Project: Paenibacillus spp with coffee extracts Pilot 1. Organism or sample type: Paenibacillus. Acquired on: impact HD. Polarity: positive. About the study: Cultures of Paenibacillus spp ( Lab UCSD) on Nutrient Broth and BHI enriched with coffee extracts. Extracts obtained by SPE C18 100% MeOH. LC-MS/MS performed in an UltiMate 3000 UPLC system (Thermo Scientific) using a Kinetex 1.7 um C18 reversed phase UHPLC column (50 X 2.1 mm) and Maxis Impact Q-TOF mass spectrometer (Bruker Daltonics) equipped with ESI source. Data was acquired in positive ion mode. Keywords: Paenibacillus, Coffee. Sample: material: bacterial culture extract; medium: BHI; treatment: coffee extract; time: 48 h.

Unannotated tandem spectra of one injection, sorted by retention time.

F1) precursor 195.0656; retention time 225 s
(83.0238,60)
(109.0078,32)
(110.0390,282)
(123.0122,157)
(125.0417,67)
(138.0380,1000)
(139.0420,52)
(195.0655,279)

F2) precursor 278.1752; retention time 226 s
(91.0191,500)
(105.0369,552)
(117.0385,657)
(155.0594,391)
(178.0540,302)
(179.0614,395)
(191.0633,1000)
(192.0685,306)
(203.0646,393)
(204.0717,366)
(205.0797,577)
(218.0891,786)
(233.1139,583)
(278.1749,254)

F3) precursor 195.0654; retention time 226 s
(83.0241,60)
(109.0076,33)
(110.0391,240)
(123.0123,137)
(125.0400,42)
(138.0378,1000)
(139.0409,38)
(195.0657,281)

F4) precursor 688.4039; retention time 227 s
(110.0390,226)
(116.0396,239)
(120.0503,230)
(183.1261,775)
(211.1243,730)
(222.1045,521)
(229.1355,467)
(250.1016,1000)
(326.1953,448)
(335.1966,213)
(363.1930,596)
(460.2487,235)
(573.3344,258)
(688.4058,224)

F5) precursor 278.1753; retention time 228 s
(91.0190,486)
(105.0369,551)
(117.0390,586)
(155.0593,369)
(178.0542,314)
(179.0612,360)
(191.0632,1000)
(192.0688,273)
(203.0645,362)
(204.0716,359)
(205.0799,523)
(218.0894,688)
(233.1140,563)
(278.1750,232)

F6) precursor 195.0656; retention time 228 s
(83.0239,77)
(110.0386,289)
(123.0121,127)
(138.0379,1000)
(139.0405,43)
(195.0655,336)

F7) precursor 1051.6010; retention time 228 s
(227.0825,12)
(229.1356,52)
(244.1107,12)
(245.0968,34)
(267.1179,17)
(344.1699,24)
(366.1942,13)
(522.3007,26)
(562.2947,21)
(583.3244,26)
(669.3741,13)
(827.4350,14)
(938.5165,21)
(1051.6002,1000)

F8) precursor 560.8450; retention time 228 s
(70.0261,180)
(86.0602,96)
(110.0390,86)
(120.0494,92)
(129.0728,138)
(154.1328,299)
(211.1600,316)
(229.1358,1000)
(230.1388,109)
(239.1571,230)
(360.1831,96)
(376.2213,95)
(504.3004,99)
(560.8438,158)

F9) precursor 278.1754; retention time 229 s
(91.0190,442)
(105.0369,492)
(117.0386,659)
(129.0401,245)
(155.0593,380)
(178.0538,306)
(179.0616,371)
(191.0630,1000)
(192.0686,288)
(203.0644,391)
(204.0717,344)
(205.0797,547)
(218.0892,646)
(233.1137,582)

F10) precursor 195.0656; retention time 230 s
(83.0239,62)
(109.0068,38)
(110.0394,264)
(123.0125,149)
(138.0379,1000)
(139.0408,60)
(195.0656,308)

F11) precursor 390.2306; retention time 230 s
(70.0260,52)
(105.0368,88)
(110.0390,73)
(120.0500,298)
(130.0362,70)
(132.0517,637)
(133.0547,67)
(188.1210,1000)
(189.1248,174)
(231.1301,200)
(232.1336,54)
(245.1478,143)
(277.1393,393)
(278.1436,79)

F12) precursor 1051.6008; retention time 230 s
(211.1239,51)
(227.0841,70)
(229.1363,132)
(244.1123,57)
(245.0954,170)
(326.1945,39)
(342.1712,49)
(344.1703,123)
(360.1870,40)
(383.2201,50)
(426.2151,38)
(428.2084,52)
(583.3232,110)
(1051.6013,1000)

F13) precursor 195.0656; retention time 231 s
(83.0242,48)
(109.0074,40)
(110.0393,259)
(123.0125,162)
(138.0380,1000)
(139.0400,32)
(195.0655,250)

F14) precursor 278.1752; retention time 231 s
(91.0191,509)
(105.0371,551)
(117.0389,601)
(129.0411,286)
(155.0597,374)
(178.0549,372)
(179.0613,337)
(191.0633,1000)
(203.0643,344)
(204.0711,302)
(205.0550,550)
(205.0793,606)
(218.0893,655)
(233.1142,614)

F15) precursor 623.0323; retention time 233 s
(110.0396,66)
(229.1365,97)
(331.9419,128)
(351.9505,101)
(393.9628,245)
(413.9703,133)
(415.9658,161)
(455.9827,191)
(475.9896,241)
(477.9851,361)
(540.0043,1000)
(541.0068,112)
(558.0150,348)
(623.0326,981)

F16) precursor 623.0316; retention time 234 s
(289.9295,74)
(331.9424,125)
(351.9501,90)
(393.9625,225)
(413.9685,165)
(415.9651,145)
(455.9801,201)
(457.9790,56)
(475.9893,223)
(477.9837,417)
(540.0029,999)
(541.0070,118)
(558.0139,338)
(623.0307,1000)

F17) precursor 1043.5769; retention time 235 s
(229.1356,180)
(245.0958,1000)
(246.0977,103)
(324.1425,108)
(344.1713,135)
(428.2081,107)
(583.3226,446)
(584.3247,170)
(635.3418,118)
(827.4327,494)
(828.4375,185)
(829.4320,96)
(847.4236,115)
(864.4539,161)

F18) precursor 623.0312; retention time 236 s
(183.1264,428)
(211.1238,303)
(273.1196,495)
(301.1161,345)
(331.9424,128)
(393.9625,240)
(413.9694,176)
(415.9645,139)
(455.9821,185)
(475.9894,223)
(477.9851,371)
(540.0033,1000)
(558.0155,311)
(623.0314,968)

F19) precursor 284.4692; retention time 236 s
(70.0258,131)
(110.0391,1000)
(120.0502,252)
(156.0500,388)
(162.0762,90)
(166.0345,102)
(169.0736,98)
(185.0500,78)
(207.1040,107)
(211.0984,398)
(217.0879,80)
(228.1269,134)
(235.1009,282)
(253.1120,96)

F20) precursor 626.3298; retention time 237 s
(70.0260,102)
(116.0393,151)
(183.1261,739)
(188.0229,185)
(206.0355,258)
(211.1239,484)
(229.1360,99)
(273.1197,1000)
(274.1226,167)
(301.1161,563)
(302.1190,96)
(326.1956,119)
(398.1744,146)
(623.0314,166)

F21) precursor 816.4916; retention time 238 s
(86.0601,133)
(136.0472,1000)
(185.1052,86)
(235.0897,111)
(245.1683,97)
(338.1965,461)
(339.1991,85)
(348.1817,87)
(473.2708,284)
(501.2668,810)
(502.2699,233)
(572.3058,653)
(573.3091,209)
(685.3932,83)

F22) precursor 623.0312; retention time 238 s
(116.0393,142)
(183.1262,729)
(188.0231,172)
(206.0355,210)
(211.1237,508)
(273.1195,1000)
(274.1225,119)
(301.1165,600)
(326.1959,120)
(398.1742,170)
(477.9846,134)
(540.0037,329)
(558.0146,114)
(623.0319,327)

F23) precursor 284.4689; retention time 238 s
(70.0262,138)
(110.0389,1000)
(111.0425,97)
(112.0544,79)
(156.0507,366)
(169.0737,82)
(185.0803,107)
(207.1024,91)
(211.0980,449)
(212.1000,66)
(217.0881,69)
(228.1256,159)
(235.1001,356)
(253.1146,64)

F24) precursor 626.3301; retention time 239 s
(70.0260,112)
(116.0393,141)
(183.1261,741)
(188.0230,197)
(206.0353,273)
(211.1236,450)
(229.1360,95)
(273.1194,1000)
(274.1226,166)
(301.1159,516)
(302.1198,89)
(326.1953,109)
(398.1740,126)
(623.0322,228)

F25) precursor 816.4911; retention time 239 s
(86.0605,142)
(136.0472,1000)
(137.0502,81)
(185.1051,98)
(235.0902,117)
(245.1691,89)
(338.1965,488)
(339.2002,95)
(348.1804,94)
(473.2717,272)
(501.2668,785)
(502.2698,243)
(572.3057,576)
(573.3088,187)

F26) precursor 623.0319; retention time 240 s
(183.1263,616)
(188.0239,137)
(206.0353,177)
(211.1237,367)
(273.1193,816)
(301.1168,426)
(393.9620,227)
(413.9688,140)
(455.9821,201)
(475.9893,231)
(477.9850,385)
(540.0032,1000)
(558.0136,316)
(623.0318,936)

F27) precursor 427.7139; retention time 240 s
(70.0256,613)
(86.0605,727)
(110.0389,884)
(120.0502,342)
(129.0733,540)
(156.0507,526)
(183.1248,243)
(215.1187,1000)
(217.0933,238)
(231.1036,378)
(235.1028,473)
(348.1646,353)
(355.2520,404)
(371.1692,418)

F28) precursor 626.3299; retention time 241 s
(70.0259,84)
(116.0385,89)
(183.1261,389)
(188.0226,90)
(206.0356,126)
(211.1237,249)
(229.1356,101)
(273.1196,509)
(274.1222,89)
(301.1166,239)
(541.0041,121)
(622.0296,64)
(623.0315,1000)
(624.0333,202)

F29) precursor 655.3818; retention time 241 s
(70.0260,270)
(120.0500,124)
(183.1261,921)
(211.1241,372)
(212.1277,77)
(228.1519,793)
(229.1388,142)
(244.1118,299)
(245.1116,129)
(281.1351,1000)
(282.1381,167)
(303.1693,102)
(428.2112,312)
(429.2143,72)

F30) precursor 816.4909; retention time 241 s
(86.0606,246)
(120.0503,134)
(136.0472,1000)
(211.1247,137)
(229.1360,270)
(244.1123,154)
(310.2009,137)
(338.1968,460)
(473.2717,275)
(474.2755,123)
(501.2675,814)
(502.2671,111)
(572.3066,507)
(573.3107,153)

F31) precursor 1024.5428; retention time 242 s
(245.0954,488)
(295.1520,819)
(314.1743,179)
(355.1511,200)
(392.2097,780)
(393.2126,196)
(511.2884,366)
(539.2839,1000)
(540.2866,288)
(583.3221,527)
(584.3253,209)
(652.3708,661)
(653.3730,242)
(780.4336,170)

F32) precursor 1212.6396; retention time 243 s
(230.0950,141)
(337.2119,270)
(338.2154,55)
(365.2088,517)
(366.2118,98)
(440.2426,65)
(472.2386,85)
(594.3237,1000)
(595.3265,305)
(596.3292,78)
(609.3384,161)
(610.3428,54)
(838.4504,128)
(839.4562,63)

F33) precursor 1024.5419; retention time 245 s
(229.1354,322)
(245.0975,714)
(295.1514,1000)
(314.1743,339)
(342.1699,360)
(355.1531,404)
(392.2101,930)
(455.2617,443)
(511.2888,566)
(539.2838,876)
(583.3209,943)
(584.3268,441)
(652.3695,590)
(827.4286,664)

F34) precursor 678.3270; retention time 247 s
(70.0258,120)
(116.0394,196)
(183.1267,675)
(207.0925,90)
(211.1239,616)
(212.1252,90)
(229.1354,260)
(258.0337,299)
(325.1178,1000)
(326.1206,187)
(326.1946,137)
(353.1143,583)
(354.1165,182)
(450.1724,105)

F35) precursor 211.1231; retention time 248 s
(70.0256,274)
(83.0240,222)
(93.0095,186)
(95.0249,114)
(98.0252,175)
(110.0389,1000)
(138.0986,241)
(152.0424,100)
(154.0472,197)
(156.0509,212)
(162.0773,117)
(169.0511,139)
(193.0538,109)
(211.1253,162)

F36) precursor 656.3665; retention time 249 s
(70.0264,206)
(110.0398,37)
(120.0501,39)
(129.0725,33)
(156.0751,31)
(183.1256,74)
(217.1135,35)
(229.1358,1000)
(230.1390,120)
(244.1129,76)
(245.1120,50)
(281.1344,364)
(282.1378,63)
(341.1732,31)

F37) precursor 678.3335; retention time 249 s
(70.0258,112)
(116.0388,205)
(183.1264,669)
(211.1236,496)
(229.1352,242)
(258.0346,315)
(325.1176,1000)
(326.1200,208)
(326.1964,123)
(353.1146,577)
(382.1647,118)
(495.2569,129)
(565.2627,621)
(566.2661,199)

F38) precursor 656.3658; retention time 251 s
(70.0260,205)
(110.0384,53)
(120.0502,61)
(129.0713,51)
(136.0471,46)
(183.1258,75)
(217.1134,62)
(229.1355,1000)
(230.1388,140)
(244.1131,91)
(245.1116,46)
(253.1378,54)
(281.1350,377)
(282.1369,78)

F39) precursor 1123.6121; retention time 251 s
(227.0835,177)
(295.1517,700)
(344.1699,668)
(392.2090,706)
(455.2570,170)
(472.2338,274)
(511.2886,311)
(539.2838,1000)
(540.2881,294)
(583.3218,631)
(584.3256,203)
(652.3706,787)
(653.3729,338)
(780.4312,252)

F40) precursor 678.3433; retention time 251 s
(70.0262,150)
(86.0600,117)
(116.0388,198)
(120.0501,135)
(129.0729,172)
(183.1264,263)
(211.1228,177)
(229.1373,316)
(325.1164,187)
(353.1147,125)
(495.2544,127)
(565.2613,418)
(566.2657,124)
(678.3481,1000)

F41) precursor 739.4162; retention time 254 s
(70.0257,99)
(120.0501,39)
(183.1259,152)
(206.0345,42)
(211.1233,105)
(229.1360,1000)
(230.1387,153)
(273.1187,292)
(274.1230,45)
(301.1170,326)
(302.1211,75)
(398.1750,168)
(399.1797,35)
(439.2838,49)

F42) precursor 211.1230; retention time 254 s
(70.0266,274)
(93.0099,221)
(95.0243,109)
(98.0267,144)
(110.0388,822)
(114.0596,146)
(121.0451,214)
(122.0532,1000)
(138.0997,350)
(154.0464,419)
(156.0498,222)
(162.0771,108)
(169.0508,125)
(211.1243,340)

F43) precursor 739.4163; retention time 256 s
(70.0265,85)
(120.0497,68)
(183.1258,168)
(211.1240,123)
(229.1358,1000)
(230.1381,126)
(273.1191,297)
(274.1218,63)
(301.1160,366)
(302.1180,95)
(398.1742,180)
(399.1758,42)
(439.2835,72)
(736.4633,92)

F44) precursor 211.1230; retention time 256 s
(70.0255,283)
(83.0237,156)
(86.0611,93)
(93.0094,263)
(95.0249,118)
(98.0263,210)
(110.0387,1000)
(122.0538,218)
(138.0992,162)
(153.0404,101)
(154.0471,257)
(156.0511,155)
(169.0502,86)
(211.1253,157)

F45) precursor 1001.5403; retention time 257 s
(136.0467,47)
(155.0554,43)
(217.1136,81)
(229.1358,305)
(245.1098,56)
(286.1621,122)
(375.1828,40)
(383.2202,1000)
(384.2233,193)
(385.2257,34)
(399.1945,81)
(472.2382,105)
(627.3505,207)
(628.3531,65)

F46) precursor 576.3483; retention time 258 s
(70.0264,187)
(110.0386,527)
(116.0390,204)
(120.0490,135)
(178.1101,259)
(183.1257,759)
(211.1243,764)
(223.1358,1000)
(224.1386,169)
(229.1361,169)
(251.1329,794)
(252.1344,137)
(326.1950,285)
(576.3471,168)

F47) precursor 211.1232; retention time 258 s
(70.0265,306)
(83.0231,101)
(86.0603,111)
(98.0265,184)
(110.0387,1000)
(138.0991,140)
(154.0462,236)
(156.0508,115)
(162.0776,123)
(179.0828,198)
(183.1246,96)
(194.1059,139)
(209.1329,185)
(211.1239,147)

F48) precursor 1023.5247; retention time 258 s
(120.0488,28)
(229.1366,59)
(331.1520,28)
(383.2229,51)
(428.2059,38)
(455.2533,35)
(583.3214,46)
(781.4603,58)
(782.4651,37)
(827.4376,111)
(828.4390,48)
(910.4352,55)
(1019.5825,32)
(1023.5216,1000)

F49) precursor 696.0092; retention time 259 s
(120.0501,335)
(129.0724,186)
(183.1266,192)
(195.0920,241)
(226.1009,246)
(229.1350,425)
(278.1402,287)
(323.1578,193)
(331.1485,458)
(377.2106,213)
(395.2215,213)
(428.2052,1000)
(429.2112,185)
(493.2341,185)

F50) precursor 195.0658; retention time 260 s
(83.0236,76)
(109.0074,42)
(110.0390,273)
(123.0125,156)
(138.0379,1000)
(139.0408,35)
(195.0653,272)

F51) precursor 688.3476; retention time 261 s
(116.0391,142)
(183.1262,684)
(211.1237,532)
(229.1362,151)
(250.0434,96)
(268.0556,366)
(277.1399,105)
(326.1952,181)
(335.1394,1000)
(336.1429,227)
(363.1349,553)
(364.1407,125)
(428.2064,106)
(460.1920,104)

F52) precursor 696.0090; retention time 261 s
(70.0259,135)
(120.0492,266)
(183.1260,166)
(195.0907,162)
(226.0992,206)
(229.1351,315)
(245.1063,157)
(278.1343,135)
(323.1596,274)
(331.1485,296)
(388.1613,134)
(395.2264,135)
(428.2086,1000)
(429.2109,271)

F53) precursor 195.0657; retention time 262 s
(83.0235,69)
(109.0071,39)
(110.0392,257)
(123.0122,144)
(138.0378,1000)
(139.0408,57)
(195.0654,256)

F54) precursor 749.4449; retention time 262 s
(86.0602,11)
(211.1244,12)
(229.1366,12)
(523.2714,45)
(524.2745,13)
(590.3519,36)
(591.3521,16)
(592.3324,16)
(618.3470,13)
(636.3578,215)
(637.3612,75)
(638.3629,20)
(705.4198,18)
(749.4445,1000)

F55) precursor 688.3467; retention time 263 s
(70.0257,285)
(120.0500,255)
(183.1260,785)
(211.1238,720)
(226.0993,220)
(229.1355,382)
(268.0558,349)
(326.1955,173)
(331.1488,214)
(335.1393,1000)
(336.1429,237)
(363.1346,575)
(428.2054,422)
(686.3968,240)

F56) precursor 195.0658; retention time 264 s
(83.0234,64)
(109.0067,49)
(110.0391,260)
(123.0123,154)
(138.0379,1000)
(139.0405,40)
(195.0656,271)

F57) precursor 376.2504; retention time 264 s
(126.0252,38)
(208.1236,63)
(209.1084,251)
(210.1083,36)
(218.1092,119)
(219.0929,38)
(275.1602,158)
(292.1877,347)
(293.1729,193)
(294.1762,38)
(302.1729,385)
(303.1764,84)
(358.2382,36)
(376.2502,1000)

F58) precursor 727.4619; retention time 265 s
(136.0467,203)
(183.1257,159)
(211.1221,176)
(295.1508,231)
(313.1635,497)
(374.1510,263)
(394.2250,608)
(395.2305,169)
(398.2335,1000)
(412.2377,871)
(413.2406,216)
(416.2133,161)
(483.2764,569)
(484.2839,163)

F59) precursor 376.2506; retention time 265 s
(125.0406,32)
(126.0253,38)
(208.1245,75)
(209.1082,236)
(218.1094,106)
(275.1603,129)
(276.1644,30)
(292.1880,342)
(293.1735,182)
(294.1774,31)
(302.1729,398)
(303.1763,77)
(358.2374,33)
(376.2503,1000)

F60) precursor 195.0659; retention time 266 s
(83.0240,56)
(109.0080,45)
(110.0393,229)
(123.0125,147)
(138.0379,1000)
(139.0413,56)
(195.0657,282)
